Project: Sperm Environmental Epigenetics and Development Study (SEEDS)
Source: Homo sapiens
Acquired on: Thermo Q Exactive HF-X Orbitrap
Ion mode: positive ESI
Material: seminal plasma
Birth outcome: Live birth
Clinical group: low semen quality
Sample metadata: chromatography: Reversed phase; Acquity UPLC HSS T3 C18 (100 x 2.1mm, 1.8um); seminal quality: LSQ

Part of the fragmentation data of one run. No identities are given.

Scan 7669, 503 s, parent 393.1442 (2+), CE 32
70.065	20
86.096	2
116.071	100
117.074	3
120.081	5
149.024	4
172.028	2
216.497	2
231.113	7
250.108	3
269.059	3
285.089	5
297.058	3
303.101	3
329.082	15
347.090	7
361.120	2
374.169	4
375.241	2
412.118	35
413.121	4
430.128	24
431.132	3

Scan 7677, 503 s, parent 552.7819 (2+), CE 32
84.044	18
84.081	17
86.096	100
102.055	25
110.071	9
129.102	53
130.051	9
130.086	11
136.076	53
147.113	22
181.061	9
188.070	11
201.123	15
209.091	9
226.120	17
227.065	20
243.138	9
244.130	16
261.154	36
356.109	35
424.221	63
425.219	12
441.198	20
469.195	47
523.287	51
524.288	12
582.272	22
636.370	32

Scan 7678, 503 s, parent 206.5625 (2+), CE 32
67.935	4
83.930	12
84.044	7
84.960	10
101.940	4
102.948	9
116.053	12
119.951	6
127.956	46
128.037	4
128.957	4
130.943	5
141.935	12
144.959	14
145.967	77
146.968	9
146.996	6
159.946	35
160.948	5
163.977	28
164.979	4
165.008	5
173.961	11
174.992	8
177.957	92
178.957	11
191.972	100
192.970	14

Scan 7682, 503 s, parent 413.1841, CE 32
107.919	9
110.071	10
154.019	12
172.028	23
189.017	13
286.097	16
298.057	10
301.142	54
304.104	18
320.097	21
329.080	22
330.080	56
345.146	14
347.088	11
348.092	31
363.147	37
381.155	100
399.167	14

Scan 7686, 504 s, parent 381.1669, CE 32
55.967	4
56.965	9
84.045	4
239.057	9
257.069	4
275.135	6
293.147	4
301.105	5
319.123	17
327.125	11
345.138	43
363.148	100

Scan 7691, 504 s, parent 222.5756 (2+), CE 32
84.044	24
116.071	2
119.031	4
120.081	2
128.037	6
137.048	3
172.028	5
190.038	4
191.104	3
206.563	5
207.032	9
209.011	3
215.568	9
225.043	100
227.022	9
303.102	3
329.079	4
347.089	2

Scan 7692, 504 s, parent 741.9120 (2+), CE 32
129.066	2
129.102	42
130.050	5
147.077	10
186.124	4
195.113	3
197.129	5
216.098	5
240.134	12
258.145	2
260.160	5
482.262	2
514.300	2
567.351	2
577.336	5
595.346	8
643.346	2
654.885	2
660.369	4
666.433	2
668.875	3
694.415	5
733.392	2
741.916	100
789.418	4
823.460	3
888.481	4
1001.575	2

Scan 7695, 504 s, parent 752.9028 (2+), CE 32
110.071	4
129.066	2
129.102	20
130.050	3
136.076	1
147.076	3
197.129	3
240.135	5
508.284	2
577.332	2
595.347	4
623.322	3
637.334	1
665.874	2
666.383	1
679.872	4
680.365	2
682.346	4
736.400	2
743.908	2
744.396	2
752.908	100
764.392	1
811.395	5
910.462	7
911.468	2
1023.545	5
1024.546	1

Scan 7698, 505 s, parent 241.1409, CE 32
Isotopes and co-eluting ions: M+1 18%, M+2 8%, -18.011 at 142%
84.080	4
105.034	11
177.089	45
183.912	42
201.921	15
209.069	4
209.115	100
210.989	6
211.029	4
227.021	19
227.940	12
229.002	26
229.920	6

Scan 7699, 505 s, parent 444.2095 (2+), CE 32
86.096	7
88.039	4
133.061	5
155.044	4
172.028	11
181.060	4
184.029	4
190.039	4
217.082	11
245.077	10
269.059	5
274.077	4
285.094	9
292.086	5
297.056	6
301.087	7
303.104	10
315.064	4
318.105	4
319.097	8
329.081	39
347.091	24
358.162	3
412.118	100
416.139	6
428.133	14
430.129	96
643.338	8

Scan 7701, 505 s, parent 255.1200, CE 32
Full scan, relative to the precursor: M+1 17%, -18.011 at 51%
84.044	3
84.961	3
139.075	2
189.046	2
195.119	3
196.922	3
197.134	4
199.111	3
223.062	3
225.045	5
227.030	7
227.100	2
232.020	2
237.164	7
240.938	6
241.040	7
255.121	100

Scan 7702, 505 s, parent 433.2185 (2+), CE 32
70.065	14
72.081	13
86.096	41
87.055	14
88.039	12
133.061	100
136.076	88
215.814	11
217.081	28
245.077	60
279.098	12
296.124	16
302.813	12
358.160	39
471.243	18
651.445	9
759.794	10

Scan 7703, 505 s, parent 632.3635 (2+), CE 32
101.071	4
110.072	24
116.071	6
120.081	11
129.102	12
136.076	6
141.102	5
183.114	4
201.123	48
202.128	3
229.120	7
259.145	10
302.829	4
444.296	4
460.286	3
462.298	21
463.303	6
513.727	5
518.302	6
618.386	3
623.363	8
623.852	6
632.359	100
737.459	4
760.897	4
761.395	6
921.563	4
1035.623	6

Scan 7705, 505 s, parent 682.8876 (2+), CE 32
101.070	8
102.055	6
110.071	54
120.081	21
129.102	20
130.049	4
136.075	21
141.103	7
183.111	4
195.088	4
201.123	40
202.122	4
217.082	4
229.119	9
245.080	5
460.275	6
462.298	31
463.299	7
469.196	4
568.839	4
623.338	4
665.319	5
673.322	5
673.873	6
674.364	5
682.885	100
730.342	4
829.425	4

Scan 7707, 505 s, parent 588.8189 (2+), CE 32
84.044	12
84.081	22
86.097	22
110.071	46
111.075	4
120.081	20
129.102	19
130.086	7
136.076	5
147.113	6
175.120	3
186.090	4
201.123	8
209.139	4
231.113	13
235.118	4
381.169	7
444.280	4
451.264	3
459.766	6
460.270	3
462.296	13
569.324	3
580.306	4
588.818	100
763.359	4
812.923	4
1030.531	3

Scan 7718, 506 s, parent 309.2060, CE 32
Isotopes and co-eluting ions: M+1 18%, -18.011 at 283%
69.070	23
81.070	17
93.070	18
95.085	23
105.071	24
107.086	23
111.081	19
119.086	23
121.101	16
125.096	23
131.085	31
133.101	20
145.102	33
147.117	17
149.097	17
159.116	15
171.118	25
197.132	18
208.883	19
227.180	19
233.153	33
237.164	22
245.191	15
255.175	43
262.895	16
273.185	100
291.196	82
309.204	91

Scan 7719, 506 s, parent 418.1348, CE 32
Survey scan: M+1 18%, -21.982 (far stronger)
70.065	2
84.044	1
86.096	4
91.053	1
110.071	2
160.035	60
241.097	2
293.088	2
303.071	2
307.099	2
321.083	5
325.111	1
362.146	3
390.140	2
418.135	100

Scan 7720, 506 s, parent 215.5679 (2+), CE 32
84.044	20
84.081	100
84.960	14
90.948	8
99.080	24
110.095	7
112.112	13
127.123	51
129.139	32
131.086	14
141.138	32
155.087	9
168.925	16
169.102	8
171.117	14
182.902	14
182.941	23
184.914	14
185.905	8
186.935	7
187.026	11
188.023	13
197.134	15
198.196	11
200.951	19
201.044	7
202.924	7
203.917	8

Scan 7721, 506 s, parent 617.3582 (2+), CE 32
86.096	54
101.071	10
102.054	9
110.071	41
120.082	20
129.102	31
130.050	5
136.076	19
141.103	7
185.166	8
195.086	7
201.124	38
229.118	8
245.078	6
384.215	6
460.282	4
462.295	24
463.300	6
617.356	100
620.795	6
685.330	8
685.831	7
695.357	5
744.394	5
744.884	4
756.082	5
756.406	6
1005.574	7

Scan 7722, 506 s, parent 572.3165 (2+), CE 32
84.044	18
84.081	13
86.096	44
87.055	17
99.660	5
101.070	12
102.055	6
110.071	22
116.122	6
120.081	6
129.102	21
133.061	100
136.077	8
185.164	9
201.125	14
213.158	7
215.101	8
231.099	11
232.131	32
302.803	6
360.149	10
572.312	28
700.363	8
813.423	12
846.432	7
912.513	7

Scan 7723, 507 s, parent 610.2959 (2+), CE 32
86.096	100
102.055	22
110.072	48
115.029	7
120.081	23
129.103	61
130.050	10
136.077	30
198.124	12
217.025	9
226.119	17
227.064	9
244.131	22
356.109	18
376.185	17
381.169	11
441.198	19
469.191	44
539.240	38
582.278	24
610.304	29
638.308	22

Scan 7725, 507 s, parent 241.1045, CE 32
84.960	6
105.034	16
177.089	39
183.912	56
196.918	8
201.924	19
203.942	5
209.115	100
209.157	9
210.990	7
211.029	7
223.163	7
227.018	22
227.939	17
229.000	34

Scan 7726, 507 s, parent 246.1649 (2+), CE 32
55.935	5
70.065	3
84.044	3
111.042	3
115.348	2
165.903	6
167.918	6
168.926	7
181.934	3
183.912	100
185.929	13
186.935	5
199.944	34
200.945	2
201.923	23
202.408	2
203.938	16
213.959	31
217.954	48
219.871	3
219.935	3
231.968	24
232.926	3
237.162	4
302.780	3

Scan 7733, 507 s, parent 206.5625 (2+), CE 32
67.935	5
83.930	11
84.938	4
84.960	9
102.949	8
114.949	4
116.053	12
119.951	7
127.956	48
128.958	6
128.986	4
130.944	4
141.936	12
144.959	14
145.967	77
146.969	11
146.997	6
159.946	38
160.947	5
163.977	31
165.008	5
173.960	12
174.992	7
177.957	91
178.958	11
191.972	100
192.970	14
193.004	5

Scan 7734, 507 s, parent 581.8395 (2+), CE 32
84.081	3
86.097	21
87.056	4
88.039	5
110.071	11
141.103	5
156.102	4
158.093	3
183.113	5
201.124	50
202.127	3
229.118	6
343.159	3
462.296	27
463.299	5
467.788	4
508.304	4
524.328	5
572.839	3
573.332	4
581.840	100
618.381	3
636.397	6
749.479	3
820.520	5
917.535	3
934.563	9
935.549	3

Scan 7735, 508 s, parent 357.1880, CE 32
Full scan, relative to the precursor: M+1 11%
59.145	2
357.189	100

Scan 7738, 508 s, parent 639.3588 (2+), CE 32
101.071	31
102.055	7
110.071	44
120.081	36
129.068	10
129.102	45
130.086	8
136.076	14
147.114	6
162.092	7
199.181	29
201.123	9
204.135	20
207.113	47
221.101	7
227.174	9
235.106	11
240.141	7
249.096	9
269.163	7
315.165	8
363.166	8
432.245	6
639.359	100
802.474	6
837.884	6
846.878	24
847.389	7

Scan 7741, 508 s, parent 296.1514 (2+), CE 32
55.749	7
56.099	7
82.703	7
84.045	10
99.161	8
108.063	8
130.051	13
177.864	10
251.865	8
281.052	20
281.915	12
283.030	25
296.153	100
299.061	95
569.313	58
570.312	16

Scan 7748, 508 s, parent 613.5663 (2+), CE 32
86.096	40
102.055	33
110.072	65
115.050	53
129.102	41
157.061	43
159.092	21
185.056	31
202.083	51
442.272	28
460.281	56
462.294	31
604.804	30
605.056	29
605.303	26
609.307	41
609.559	54
609.809	42
717.712	23
745.388	22
750.721	70
751.056	79
751.391	100
751.724	29
783.062	26
783.400	32
783.735	30
789.409	24

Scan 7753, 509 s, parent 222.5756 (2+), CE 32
84.045	4
207.032	7
209.012	3
225.043	100
227.022	11

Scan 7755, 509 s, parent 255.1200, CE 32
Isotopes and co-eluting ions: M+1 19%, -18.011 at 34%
84.960	3
223.062	2
225.043	4
227.024	4
237.157	2
240.939	2
241.038	5
255.120	100

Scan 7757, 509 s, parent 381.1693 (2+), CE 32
86.096	31
110.071	70
120.081	16
138.065	4
195.089	12
196.096	58
196.596	9
210.093	35
210.596	4
224.608	8
228.132	3
234.098	4
238.604	31
239.105	5
253.114	4
264.107	3
267.113	44
267.615	7
282.121	7
309.658	21
310.162	4
323.658	10
324.161	4
372.169	3
381.171	100
419.174	4
533.225	5
624.274	4

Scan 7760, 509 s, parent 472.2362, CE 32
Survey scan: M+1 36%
81.070	46
85.065	46
86.097	56
88.040	56
93.070	40
95.084	39
110.071	64
128.114	38
131.087	83
145.102	87
157.102	48
161.136	34
297.190	44
299.200	100
315.196	40
317.214	45
349.183	96
367.194	71
385.203	50

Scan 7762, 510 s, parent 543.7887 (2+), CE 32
86.096	100
110.071	43
167.092	4
195.087	13
196.094	9
210.093	10
234.100	5
238.605	10
267.114	12
282.121	6
309.657	5
381.170	90
381.670	29
423.714	19
424.220	11
437.712	70
438.214	23
473.244	9
487.247	33
487.750	13
533.212	5
543.781	6
624.265	4
761.335	24
762.330	6
874.423	16
973.474	18
974.463	7

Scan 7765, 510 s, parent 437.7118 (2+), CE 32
69.070	4
86.096	65
87.101	3
110.071	47
195.088	11
196.095	23
196.597	4
210.093	21
225.103	4
234.098	4
238.604	11
264.113	3
267.114	22
267.617	4
282.121	5
309.659	13
323.657	7
355.187	6
381.170	100
381.671	26
419.171	5
423.716	10
424.217	4
437.706	8
533.221	4
624.278	3
761.331	11
762.322	3

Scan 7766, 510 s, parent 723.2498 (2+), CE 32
110.071	100
195.087	14
196.096	16
199.181	10
210.093	15
267.114	16
269.161	22
381.170	98
381.671	24
423.714	23
437.712	56
438.215	17
487.247	49
487.747	18
543.788	18
761.333	31
782.361	13
837.872	11
846.873	32
847.380	25
874.428	22
903.415	41
903.913	34
959.955	36
960.455	33
973.489	20
1009.486	15
1009.991	14

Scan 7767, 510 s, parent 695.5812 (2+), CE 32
101.071	21
102.055	11
110.071	100
120.081	24
129.065	10
129.102	43
136.076	32
137.078	11
156.075	12
201.124	19
326.003	9
329.329	8
381.173	20
432.685	8
509.995	10
686.316	19

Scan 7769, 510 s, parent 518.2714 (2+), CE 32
72.081	28
84.045	21
84.081	44
86.097	100
91.056	11
110.072	53
110.271	11
120.082	31
129.103	50
136.076	63
148.433	11
201.124	14
494.689	12

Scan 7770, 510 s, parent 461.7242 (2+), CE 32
84.044	45
86.096	24
88.038	27
106.050	20
110.072	100
136.076	24
299.199	67
317.212	88
378.135	23
426.278	22
429.131	78
430.093	52
443.707	31
570.214	40

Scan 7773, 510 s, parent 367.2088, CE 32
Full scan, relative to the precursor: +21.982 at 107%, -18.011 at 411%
101.989	34
110.072	43
191.243	37
335.119	100
349.205	74

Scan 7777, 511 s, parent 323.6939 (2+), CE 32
55.054	9
72.081	100
72.937	6
110.071	57
166.061	15
190.873	11
206.870	6
208.884	19
213.099	37
218.866	22
220.109	7
220.885	8
237.135	19
277.128	8
299.199	26
300.695	26
305.176	8
305.687	7
308.934	19
312.168	28
314.691	25
315.188	10
317.209	41
323.697	7
426.277	29
427.279	8
529.303	29
530.299	9

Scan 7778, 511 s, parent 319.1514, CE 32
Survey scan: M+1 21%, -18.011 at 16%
102.947	1
202.873	4
203.876	1
218.868	4
220.885	5
224.836	1
239.064	1
301.139	3
301.213	1
304.944	1
319.152	100

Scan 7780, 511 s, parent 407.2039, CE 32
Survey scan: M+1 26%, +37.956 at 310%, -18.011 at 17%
86.096	1
244.886	1
389.192	2
407.204	100

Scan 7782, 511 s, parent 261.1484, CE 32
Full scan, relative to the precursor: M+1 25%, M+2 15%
69.070	60
84.960	14
91.055	19
93.070	31
105.070	21
107.085	19
117.071	18
121.065	43
131.085	15
135.081	76
145.065	18
145.103	16
147.082	38
149.060	31
159.081	21
159.115	14
161.097	32
163.076	82
165.091	97
173.134	30
189.091	34
191.071	25
201.046	19
201.088	18
201.129	29
215.145	43
233.153	100
243.137	94

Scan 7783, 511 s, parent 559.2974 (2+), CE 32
84.044	40
84.081	35
86.096	100
87.099	7
101.071	9
102.055	14
110.071	15
120.081	9
123.044	6
129.102	89
130.106	6
136.076	44
159.092	7
165.055	24
182.081	36
197.129	16
199.180	25
215.140	16
225.123	7
226.155	7
243.137	6
247.107	11
270.108	19
292.128	7
293.115	12
534.266	10
633.325	10
875.469	7

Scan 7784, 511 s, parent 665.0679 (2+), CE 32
101.071	11
110.071	100
120.081	10
129.102	13
136.076	50
164.119	8
165.055	11
173.129	6
182.082	16
201.123	12
209.140	17
237.125	40
402.176	13
460.277	18
594.788	6
599.040	16
599.292	22
599.543	8
660.812	11
661.069	14
661.323	12
665.065	18
753.033	6
793.035	6
798.381	14
798.716	16
799.057	10
928.507	6

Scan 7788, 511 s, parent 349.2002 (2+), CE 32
57.044	14
69.070	18
78.653	13
81.069	13
110.071	17
136.076	22
189.127	29
217.123	15
219.103	25
267.169	18
285.185	16
302.807	19
313.180	62
331.190	100
335.114	35

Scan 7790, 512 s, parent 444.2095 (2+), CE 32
84.044	4
84.081	4
86.096	10
88.040	7
112.111	3
136.076	5
154.050	6
199.071	6
217.082	10
240.244	4
245.077	8
284.762	3
302.747	3
302.818	4
321.073	5
329.081	11
347.096	6
358.151	4
381.163	4
410.122	8
412.117	30
428.134	100
430.129	30
434.823	5
438.207	4
475.802	4
530.266	4
643.349	7

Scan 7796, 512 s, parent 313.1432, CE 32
57.070	3
71.085	4
82.941	3
91.054	30
95.085	4
149.023	15
187.823	3
265.018	6
281.050	23
283.031	14
297.046	6
299.061	100
300.061	5

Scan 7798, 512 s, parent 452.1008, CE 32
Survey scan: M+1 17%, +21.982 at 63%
70.065	2
177.054	13
179.035	2
204.066	6
205.050	70
222.076	20
223.061	4
355.116	15
372.144	100

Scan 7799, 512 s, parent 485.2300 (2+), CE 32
72.081	14
84.044	7
86.097	31
101.071	5
105.066	10
120.081	90
121.084	5
127.086	5
142.086	9
166.086	100
167.089	7
181.061	6
187.108	81
188.107	6
199.071	5
201.125	7
207.113	10
215.104	22
216.099	24
235.111	8
253.118	58
270.142	5
285.120	5
302.805	4
354.136	6
485.236	8
568.242	6
586.243	5
